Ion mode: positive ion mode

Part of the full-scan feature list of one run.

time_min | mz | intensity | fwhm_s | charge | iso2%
0.97 | 265.024 | 1.4e2 | 4 | - | -
0.97 | 482.042 | 3.8e1 | 7 | - | -
1.00 | 230.998 | 4.7e1 | 11 | - | -
1.04 | 130.089 | 1.6e2 | 10 | - | -
1.05 | 513.984 | 7.0e1 | 19 | - | -
1.05 | 397.008 | 6.3e1 | 12 | - | -
1.09 | 476.025 | 5.9e1 | 15 | - | -
1.09 | 231.983 | 4.9e1 | 12 | - | -
1.11 | 324.979 | 7.5e1 | 9 | - | -
1.12 | 358.106 | 6.4e1 | 12 | - | -
1.12 | 718.048 | 4.1e1 | 11 | - | -
1.16 | 396.065 | 7.5e1 | 21 | - | -
1.17 | 495.990 | 5.5e1 | 8 | - | -
1.19 | 256.087 | 9.5e1 | 9 | - | -
1.19 | 124.043 | 5.9e1 | 4 | - | -
1.21 | 184.991 | 5.6e1 | 20 | - | -
1.22 | 184.994 | 5.0e1 | 11 | - | -
1.22 | 141.000 | 3.8e1 | 24 | - | -
1.24 | 136.066 | 3.7e1 | 5 | - | -
1.26 | 118.089 | 2.1e2 | 5 | - | -
1.28 | 130.089 | 1.7e2 | 5 | - | -
1.29 | 277.038 | 1.4e2 | 14 | - | -
1.34 | 187.990 | 7.2e1 | 5 | 1 | -
1.34 | 233.990 | 5.5e1 | 7 | - | -
1.34 | 494.993 | 5.1e1 | 5 | - | -
1.34 | 115.968 | 4.8e1 | 12 | - | -
1.34 | 700.051 | 4.4e1 | 6 | - | -
1.36 | 169.042 | 7.7e1 | 5 | - | -
1.39 | 411.022 | 3.6e1 | 13 | - | -
1.43 | 157.980 | 1.2e2 | 5 | - | -
1.43 | 150.062 | 1.0e2 | 6 | - | -
1.43 | 133.036 | 5.1e1 | 5 | - | -
1.43 | 159.976 | 4.7e1 | 6 | - | -
1.46 | 308.099 | 6.7e2 | 6 | 1 | 7
1.46 | 289.987 | 1.4e2 | 8 | - | -
1.46 | 291.981 | 6.1e1 | 14 | - | -
1.46 | 568.879 | 5.3e1 | 6 | - | -
1.46 | 455.009 | 5.3e1 | 8 | - | -
1.46 | 294.969 | 4.6e1 | 12 | - | -
1.46 | 287.970 | 3.8e1 | 4 | - | -
1.46 | 179.056 | 3.7e1 | 6 | - | -
1.48 | 440.992 | 8.6e2 | 5 | 1 | 41
1.48 | 437.985 | 2.5e2 | 4 | 1 | -
1.48 | 393.995 | 1.5e2 | 5 | - | -
1.48 | 175.030 | 6.6e1 | 5 | - | -
1.50 | 686.024 | 8.8e2 | 5 | 1 | 57
1.50 | 683.016 | 2.5e2 | 5 | 1 | 23
1.50 | 129.022 | 2.5e2 | 5 | - | -
1.50 | 139.007 | 1.9e2 | 5 | - | -
1.50 | 230.995 | 1.4e2 | 8 | - | -
1.50 | 690.018 | 1.4e2 | 6 | - | -
1.50 | 444.000 | 1.0e2 | 6 | - | -
1.50 | 157.018 | 7.7e1 | 5 | - | -
1.50 | 111.011 | 6.2e1 | 6 | - | -
1.50 | 147.033 | 5.4e1 | 6 | - | -
1.50 | 678.026 | 4.2e1 | 6 | - | -
1.50 | 465.984 | 4.2e1 | 6 | - | -
1.51 | 358.107 | 9.9e2 | 5 | 1 | -
1.51 | 196.051 | 8.7e2 | 6 | 1 | 12
1.51 | 931.052 | 2.9e2 | 5 | 1 | 67
1.51 | 396.064 | 1.7e2 | 6 | - | -
1.51 | 438.067 | 1.7e2 | 4 | - | -
1.51 | 689.014 | 1.1e2 | 9 | - | -
1.51 | 928.046 | 1.0e2 | 4 | - | -
1.51 | 146.068 | 1.0e2 | 9 | - | -
1.51 | 445.997 | 3.9e1 | 7 | - | -
1.53 | 795.175 | 2.0e2 | 6 | - | -
1.53 | 476.026 | 1.5e2 | 5 | 1 | 23
1.53 | 971.000 | 9.2e1 | 6 | 1 | -
1.53 | 969.012 | 9.0e1 | 5 | - | -
1.53 | 935.047 | 8.1e1 | 4 | - | -
1.53 | 948.080 | 6.9e1 | 5 | - | -
1.53 | 276.014 | 6.4e1 | 4 | - | -
1.55 | 493.990 | 3.3e2 | 5 | 1 | 67
1.55 | 491.988 | 4.7e1 | 8 | - | -
1.56 | 178.042 | 4.9e1 | 6 | - | -
1.56 | 411.014 | 4.2e1 | 7 | - | -
1.60 | 502.130 | 7.4e1 | 12 | - | -
1.62 | 130.053 | 1.7e2 | 6 | 1 | -
1.65 | 366.107 | 4.2e1 | 10 | - | -
1.65 | 158.969 | 3.7e1 | 11 | - | -
1.70 | 141.000 | 6.9e1 | 49 | - | -
1.73 | 184.991 | 9.5e1 | 56 | - | -
1.73 | 101.969 | 6.1e1 | 17 | - | -
1.73 | 141.963 | 4.6e1 | 10 | - | -
1.75 | 143.964 | 2.0e2 | 93 | - | -
1.75 | 141.964 | 4.3e1 | 22 | - | -
1.79 | 124.042 | 7.1e1 | 4 | - | -
1.82 | 113.038 | 6.2e1 | 3 | - | -
1.84 | 297.094 | 3.6e1 | 20 | - | -
1.87 | 182.086 | 4.3e2 | 4 | - | -
1.87 | 307.085 | 3.4e2 | 4 | 2 | -
1.87 | 101.026 | 1.2e2 | 3 | - | -
1.87 | 130.056 | 3.6e1 | 6 | - | -
1.90 | 318.072 | 1.2e2 | 5 | - | -
1.94 | 132.104 | 4.3e2 | 4 | - | -
1.94 | 184.993 | 5.1e1 | 8 | - | -
1.97 | 454.119 | 4.7e1 | 9 | - | -
1.97 | 343.098 | 3.5e1 | 7 | - | -
1.99 | 372.127 | 9.9e1 | 5 | - | -
2.02 | 133.109 | 7.7e1 | 6 | - | -
2.14 | 141.961 | 3.9e1 | 9 | - | -
2.21 | 150.060 | 6.0e1 | 4 | - | -
2.24 | 254.167 | 5.4e2 | 4 | - | -
2.26 | 145.959 | 8.2e1 | 77 | - | -
2.30 | 538.144 | 3.9e2 | 4 | 1 | -
2.33 | 141.964 | 3.7e1 | 58 | - | -
2.35 | 129.042 | 5.1e1 | 6 | - | -
2.36 | 146.065 | 4.7e2 | 4 | - | -
2.36 | 131.016 | 5.6e1 | 4 | - | -
2.36 | 249.992 | 4.8e1 | 6 | - | -
2.36 | 148.064 | 4.4e1 | 6 | - | -
2.40 | 210.080 | 4.0e2 | 4 | - | -
2.41 | 138.986 | 3.7e1 | 15 | - | -
2.50 | 141.000 | 6.5e1 | 14 | - | -
2.52 | 404.076 | 1.2e2 | 5 | - | -
2.52 | 117.963 | 5.3e1 | 13 | - | -
2.53 | 120.083 | 4.1e2 | 4 | - | -
2.53 | 167.096 | 1.3e2 | 4 | - | -
2.57 | 146.064 | 1.7e2 | 4 | - | -
2.57 | 385.115 | 1.3e2 | 3 | - | -
2.57 | 536.986 | 8.7e1 | 3 | - | -
2.57 | 223.063 | 8.1e1 | 4 | - | -
2.64 | 308.140 | 4.9e2 | 3 | - | -
2.64 | 178.095 | 1.7e2 | 3 | - | -
2.64 | 161.067 | 7.5e1 | 3 | - | -
2.65 | 141.000 | 5.3e1 | 15 | - | -
2.67 | 184.993 | 6.2e1 | 15 | - | -
2.69 | 220.124 | 2.0e2 | 4 | - | -
2.70 | 379.017 | 9.8e1 | 4 | - | -
2.72 | 195.035 | 8.3e1 | 5 | - | -
2.72 | 339.971 | 6.8e1 | 6 | - | -
2.72 | 139.993 | 4.3e1 | 23 | - | -
2.74 | 138.983 | 3.7e1 | 13 | - | -
2.75 | 524.157 | 1.5e2 | 4 | - | -
2.84 | 192.145 | 2.4e2 | 3 | - | -
2.89 | 710.223 | 1.2e2 | 5 | - | -
2.91 | 540.189 | 3.6e1 | 4 | - | -
2.96 | 674.234 | 1.0e2 | 7 | - | -
2.96 | 140.999 | 4.7e1 | 12 | - | -
2.99 | 146.065 | 5.7e1 | 6 | - | -
3.01 | 154.973 | 3.8e1 | 53 | - | -
3.04 | 160.084 | 1.0e2 | 4 | - | -
3.06 | 138.985 | 3.9e1 | 31 | - | -
3.09 | 477.994 | 5.0e2 | 3 | - | -
3.18 | 188.074 | 3.6e2 | 4 | - | -
3.18 | 205.103 | 3.1e2 | 3 | - | -
3.25 | 163.079 | 8.1e2 | 4 | - | -
3.25 | 131.050 | 4.9e2 | 3 | - | -
3.25 | 378.044 | 1.7e2 | 4 | - | -
3.25 | 365.130 | 9.6e1 | 3 | - | -
3.25 | 145.054 | 8.0e1 | 4 | - | -
3.25 | 237.013 | 5.3e1 | 5 | - | -
3.25 | 279.045 | 5.2e1 | 3 | - | -
3.25 | 127.042 | 3.6e1 | 5 | - | -
3.26 | 180.085 | 4.8e1 | 6 | - | -
3.30 | 184.992 | 7.4e1 | 40 | - | -
3.32 | 186.974 | 6.0e1 | 8 | - | -
3.37 | 202.133 | 2.0e2 | 4 | - | -
3.37 | 551.053 | 8.6e1 | 3 | - | -
3.38 | 130.069 | 3.5e2 | 6 | 1 | -
3.38 | 207.064 | 3.4e2 | 3 | 1 | -
3.40 | 193.091 | 1.5e2 | 4 | - | -
3.40 | 161.066 | 6.9e1 | 4 | - | -
3.45 | 101.969 | 3.6e1 | 52 | - | -
3.47 | 140.957 | 3.5e1 | 5 | - | -
3.50 | 225.045 | 8.9e1 | 4 | - | -
3.50 | 231.001 | 3.9e1 | 8 | - | -
3.52 | 193.054 | 2.0e2 | 4 | - | -
3.52 | 306.001 | 1.3e2 | 8 | - | -
3.52 | 307.997 | 5.8e1 | 5 | - | -
3.54 | 234.016 | 8.5e1 | 7 | - | -
3.60 | 115.968 | 1.5e2 | 67 | - | -
3.71 | 117.964 | 6.5e1 | 67 | - | -
3.71 | 140.956 | 3.9e1 | 41 | - | -
3.74 | 186.972 | 5.4e1 | 7 | - | -
3.76 | 516.196 | 1.3e2 | 3 | - | -
3.76 | 141.964 | 3.9e1 | 19 | - | -
3.81 | 158.967 | 7.1e1 | 58 | - | -
3.88 | 231.038 | 1.1e2 | 5 | - | -
3.88 | 179.074 | 1.1e2 | 4 | - | -
3.88 | 232.034 | 5.9e1 | 5 | - | -
3.89 | 160.081 | 3.6e2 | 3 | - | -
3.89 | 535.016 | 2.8e2 | 4 | - | -
3.91 | 865.217 | 8.9e2 | 3 | 1 | 47
3.91 | 422.175 | 7.8e2 | 4 | 1 | -
3.91 | 225.081 | 5.8e2 | 4 | - | -
3.91 | 399.132 | 5.2e2 | 4 | - | -
3.91 | 703.157 | 2.0e2 | 4 | 1 | 48
3.91 | 461.072 | 1.7e2 | 5 | - | -
3.91 | 165.059 | 1.6e2 | 3 | - | -
3.91 | 458.063 | 1.4e2 | 6 | - | -
3.91 | 507.079 | 1.3e2 | 5 | - | -
3.91 | 862.213 | 1.2e2 | 4 | - | -
3.91 | 1088.227 | 1.0e2 | 3 | - | -
3.91 | 147.049 | 8.3e1 | 5 | - | -
3.91 | 459.067 | 7.9e1 | 6 | - | -
3.91 | 145.054 | 3.6e1 | 6 | - | -
3.93 | 373.137 | 7.2e2 | 4 | 1 | -
3.93 | 355.125 | 6.1e2 | 3 | 1 | -
3.93 | 343.127 | 3.5e2 | 10 | - | -
3.93 | 581.160 | 1.8e2 | 3 | - | -
3.93 | 219.072 | 1.5e2 | 3 | - | -
3.93 | 427.132 | 1.4e2 | 5 | - | -
3.93 | 177.061 | 1.0e2 | 5 | - | -
3.93 | 137.064 | 8.8e1 | 4 | - | -
3.93 | 220.079 | 8.4e1 | 3 | - | -
3.93 | 443.109 | 5.3e1 | 5 | - | -
3.93 | 517.184 | 4.6e1 | 5 | - | -
4.00 | 609.127 | 1.6e2 | 5 | - | -
4.00 | 655.138 | 1.6e2 | 4 | 1 | -
4.00 | 325.117 | 1.3e2 | 9 | - | -
4.00 | 858.257 | 1.3e2 | 6 | - | -
4.00 | 426.059 | 1.1e2 | 7 | - | -
4.00 | 657.123 | 8.9e1 | 7 | - | -
4.00 | 344.127 | 5.9e1 | 6 | - | -
4.00 | 281.054 | 5.6e1 | 7 | - | -
4.00 | 203.077 | 4.8e1 | 7 | - | -
4.00 | 663.069 | 4.4e1 | 6 | - | -
4.00 | 428.053 | 4.2e1 | 7 | - | -
4.01 | 581.663 | 1.5e2 | 10 | 1 | -
4.01 | 177.060 | 1.1e2 | 4 | - | -
4.01 | 583.158 | 5.8e1 | 5 | - | -
4.01 | 201.062 | 5.7e1 | 6 | - | -
4.01 | 153.061 | 5.2e1 | 6 | - | -
4.03 | 184.994 | 4.3e1 | 10 | - | -
4.06 | 100.015 | 3.9e1 | 58 | - | -
4.08 | 480.179 | 1.2e3 | 4 | - | -
4.08 | 482.184 | 1.3e2 | 6 | - | -
4.10 | 138.983 | 5.7e1 | 26 | - | -
4.13 | 491.130 | 8.6e2 | 3 | - | -
4.13 | 200.097 | 3.9e2 | 3 | - | -
4.13 | 173.105 | 1.9e2 | 3 | - | -
4.13 | 104.037 | 1.6e2 | 3 | - | -
4.13 | 156.996 | 8.2e1 | 4 | - | -
4.13 | 274.032 | 5.6e1 | 3 | - | -
4.17 | 172.100 | 4.1e2 | 6 | - | -
4.17 | 592.183 | 3.8e2 | 3 | - | -
4.17 | 218.108 | 2.2e2 | 6 | - | -
4.17 | 373.138 | 1.6e2 | 7 | - | -
4.17 | 343.128 | 1.5e2 | 7 | 1 | -
4.18 | 342.124 | 6.8e1 | 6 | - | -
4.18 | 140.999 | 5.7e1 | 10 | - | -
4.18 | 137.970 | 3.9e1 | 23 | - | -
4.20 | 141.965 | 3.9e1 | 11 | - | -
4.22 | 570.236 | 2.2e2 | 6 | - | -
4.22 | 281.056 | 7.7e1 | 8 | - | -
4.22 | 581.166 | 4.2e1 | 6 | - | -
4.22 | 517.180 | 3.5e1 | 5 | - | -
4.23 | 325.111 | 7.5e1 | 9 | - | -
4.23 | 520.196 | 6.2e1 | 5 | - | -
4.25 | 236.190 | 3.1e2 | 5 | - | -
4.25 | 595.183 | 1.5e2 | 4 | 1 | -
4.27 | 160.076 | 6.9e2 | 5 | - | -
4.27 | 184.991 | 5.1e1 | 21 | - | -
4.27 | 186.962 | 4.0e1 | 11 | - | -
4.29 | 235.184 | 7.5e2 | 6 | - | -
4.30 | 140.955 | 4.7e1 | 9 | - | -
4.34 | 100.511 | 1.6e2 | 120 | - | -
4.40 | 399.128 | 3.4e3 | 8 | - | -
4.40 | 558.205 | 2.1e3 | 7 | 1 | 12
4.40 | 237.071 | 2.0e3 | 6 | - | -
4.40 | 877.220 | 1.1e3 | 7 | 1 | 28
4.40 | 130.067 | 6.4e2 | 9 | - | -
4.40 | 479.091 | 4.4e2 | 7 | - | -
4.40 | 401.134 | 4.0e2 | 7 | 1 | -
4.40 | 1355.306 | 3.4e2 | 7 | 1 | 48
4.40 | 797.259 | 3.1e2 | 6 | 1 | 26
4.40 | 205.049 | 2.8e2 | 8 | - | -
4.40 | 957.182 | 2.5e2 | 7 | - | -
4.40 | 1275.351 | 2.4e2 | 5 | - | -
4.40 | 177.053 | 2.2e2 | 8 | 1 | -
4.40 | 398.125 | 1.9e2 | 9 | - | -
4.40 | 144.072 | 1.2e2 | 8 | - | -
4.40 | 561.201 | 1.2e2 | 5 | - | -
4.40 | 207.063 | 1.2e2 | 9 | - | -
4.40 | 397.121 | 1.1e2 | 9 | - | -
4.40 | 959.184 | 9.7e1 | 5 | - | -
4.40 | 131.074 | 8.8e1 | 8 | - | -
4.40 | 1036.292 | 8.5e1 | 6 | 1 | -
4.40 | 145.061 | 8.1e1 | 6 | - | -
4.40 | 368.112 | 6.9e1 | 10 | - | -
4.40 | 147.061 | 6.9e1 | 7 | - | -
4.40 | 481.092 | 6.6e1 | 5 | - | -
4.40 | 1437.293 | 6.0e1 | 5 | - | -
4.40 | 1836.399 | 5.0e1 | 4 | - | -
4.40 | 853.175 | 4.4e1 | 8 | - | -
4.40 | 924.182 | 4.2e1 | 6 | - | -
4.40 | 1993.427 | 4.2e1 | 4 | - | -
4.40 | 369.117 | 3.9e1 | 5 | - | -
4.42 | 160.074 | 9.8e2 | 7 | - | -
4.42 | 400.137 | 9.0e2 | 8 | - | -
4.42 | 238.079 | 4.4e2 | 7 | - | -
4.42 | 206.057 | 2.8e2 | 8 | - | -
4.42 | 239.076 | 2.3e2 | 6 | - | -
4.42 | 1411.233 | 2.2e2 | 8 | 1 | 85
4.42 | 161.085 | 2.2e2 | 10 | - | -
4.42 | 1833.407 | 1.1e2 | 5 | 1 | -
4.42 | 1277.351 | 8.9e1 | 6 | - | -
4.42 | 1891.305 | 8.8e1 | 6 | 1 | -
4.42 | 396.148 | 8.7e1 | 5 | - | -
4.42 | 937.144 | 7.0e1 | 8 | 1 | -
4.42 | 1753.437 | 6.6e1 | 4 | - | -
4.42 | 189.054 | 5.5e1 | 8 | - | -
4.42 | 638.171 | 5.5e1 | 8 | - | -
4.42 | 219.068 | 5.3e1 | 10 | - | -
4.42 | 1913.374 | 4.9e1 | 6 | 1 | -
4.42 | 160.393 | 4.2e1 | 5 | - | -
4.42 | 146.064 | 3.6e1 | 10 | - | -
4.44 | 933.141 | 3.2e2 | 8 | 1 | 62
4.44 | 1890.333 | 5.4e1 | 6 | - | -
4.44 | 509.001 | 4.1e1 | 4 | - | -
4.44 | 1491.204 | 3.5e1 | 7 | - | -
4.44 | 932.151 | 3.5e1 | 7 | - | -
4.46 | 691.122 | 9.9e1 | 9 | - | -
4.46 | 431.125 | 9.8e1 | 9 | - | -
4.46 | 269.067 | 7.9e1 | 9 | - | -
4.46 | 693.123 | 5.7e1 | 8 | - | -
4.46 | 771.083 | 5.1e1 | 7 | - | -
4.46 | 1409.229 | 4.2e1 | 5 | 1 | -
4.47 | 145.057 | 7.4e1 | 12 | - | -
4.47 | 697.071 | 7.2e1 | 9 | - | -
4.47 | 381.123 | 5.6e1 | 10 | - | -
4.47 | 319.157 | 3.8e1 | 10 | - | -
4.49 | 1030.124 | 5.0e1 | 7 | - | -
4.49 | 503.007 | 4.1e1 | 6 | - | -
4.49 | 1032.123 | 3.9e1 | 8 | - | -
4.51 | 535.012 | 7.7e2 | 12 | 1 | 50
4.51 | 455.055 | 1.0e2 | 12 | 1 | 40
4.51 | 576.039 | 8.2e1 | 7 | - | -
4.51 | 509.009 | 4.8e1 | 4 | - | -
4.51 | 507.007 | 4.2e1 | 10 | - | -
4.52 | 423.033 | 4.8e1 | 7 | - | -
4.52 | 425.039 | 4.7e1 | 14 | - | -
4.59 | 579.186 | 6.1e1 | 6 | - | -
4.63 | 117.964 | 7.9e1 | 18 | - | -
4.63 | 145.959 | 5.2e1 | 20 | - | -
4.64 | 558.301 | 6.3e1 | 9 | 1 | -
4.64 | 138.985 | 5.1e1 | 9 | - | -
4.66 | 975.270 | 1.6e2 | 7 | 1 | 17
4.66 | 101.510 | 3.6e1 | 19 | - | -
4.71 | 158.967 | 7.0e1 | 19 | - | -
4.73 | 115.968 | 1.7e2 | 21 | - | -
4.73 | 373.135 | 1.2e2 | 8 | - | -
4.73 | 355.127 | 1.0e2 | 8 | - | -
4.73 | 493.077 | 6.3e1 | 5 | - | -
4.73 | 177.062 | 3.9e1 | 8 | - | -
4.74 | 111.022 | 7.0e1 | 7 | - | -
4.76 | 436.191 | 7.5e2 | 4 | 1 | -
4.76 | 472.079 | 2.7e2 | 3 | - | -
4.76 | 521.094 | 2.5e2 | 5 | - | -
4.76 | 188.115 | 1.5e2 | 3 | - | -
4.76 | 450.212 | 7.8e1 | 3 | - | -
4.76 | 468.084 | 5.7e1 | 3 | - | -
4.78 | 473.197 | 1.3e2 | 3 | - | -
4.86 | 815.180 | 1.3e2 | 6 | - | -
4.88 | 656.197 | 6.1e3 | 3 | 2 | -
4.88 | 436.188 | 2.2e3 | 5 | - | -
4.88 | 447.118 | 1.8e3 | 4 | 2 | -
4.88 | 837.328 | 1.6e3 | 3 | - | -
4.88 | 419.164 | 1.4e3 | 4 | 1 | -
4.88 | 581.225 | 1.0e3 | 3 | - | -
4.88 | 448.119 | 9.9e2 | 5 | 2 | -
4.88 | 890.244 | 9.3e2 | 4 | - | -
4.88 | 257.110 | 8.7e2 | 5 | - | -
4.88 | 472.080 | 7.5e2 | 5 | 1 | 10
4.88 | 437.198 | 5.8e2 | 5 | - | -
4.88 | 155.074 | 5.7e2 | 5 | - | -
4.88 | 147.046 | 5.3e2 | 7 | - | -
4.88 | 655.197 | 4.3e2 | 3 | - | -
4.88 | 867.785 | 3.9e2 | 3 | - | -
4.88 | 953.179 | 3.1e2 | 6 | 1 | -
4.88 | 893.247 | 3.0e2 | 3 | - | -
4.88 | 401.155 | 2.6e2 | 4 | - | -
4.88 | 137.063 | 2.1e2 | 6 | - | -
4.88 | 127.043 | 1.9e2 | 5 | - | -
4.88 | 425.173 | 1.5e2 | 6 | - | -
4.88 | 207.072 | 1.5e2 | 4 | - | -
4.88 | 547.052 | 1.5e2 | 5 | - | -
4.88 | 119.053 | 1.4e2 | 3 | - | -
4.88 | 468.087 | 1.3e2 | 4 | - | -
4.88 | 210.996 | 1.3e2 | 6 | - | -
4.88 | 457.125 | 1.2e2 | 5 | - | -
4.88 | 450.210 | 1.2e2 | 6 | - | -
4.88 | 545.051 | 1.1e2 | 9 | - | -
4.88 | 933.254 | 1.1e2 | 6 | - | -
4.88 | 544.053 | 1.0e2 | 5 | - | -
4.88 | 541.056 | 8.2e1 | 6 | - | -
4.88 | 662.208 | 8.0e1 | 3 | - | -
4.88 | 123.048 | 7.4e1 | 3 | - | -
4.88 | 959.211 | 7.2e1 | 4 | - | -
4.88 | 957.182 | 7.0e1 | 6 | - | -
4.88 | 543.053 | 6.8e1 | 4 | - | -
4.88 | 145.054 | 5.7e1 | 5 | - | -
4.88 | 1020.136 | 4.6e1 | 4 | - | -
4.88 | 515.088 | 4.4e1 | 6 | - | -
4.88 | 506.235 | 4.4e1 | 4 | - | -
4.88 | 367.091 | 4.3e1 | 6 | - | -
4.88 | 151.082 | 3.9e1 | 3 | - | -
4.90 | 521.094 | 6.1e2 | 5 | 1 | 47
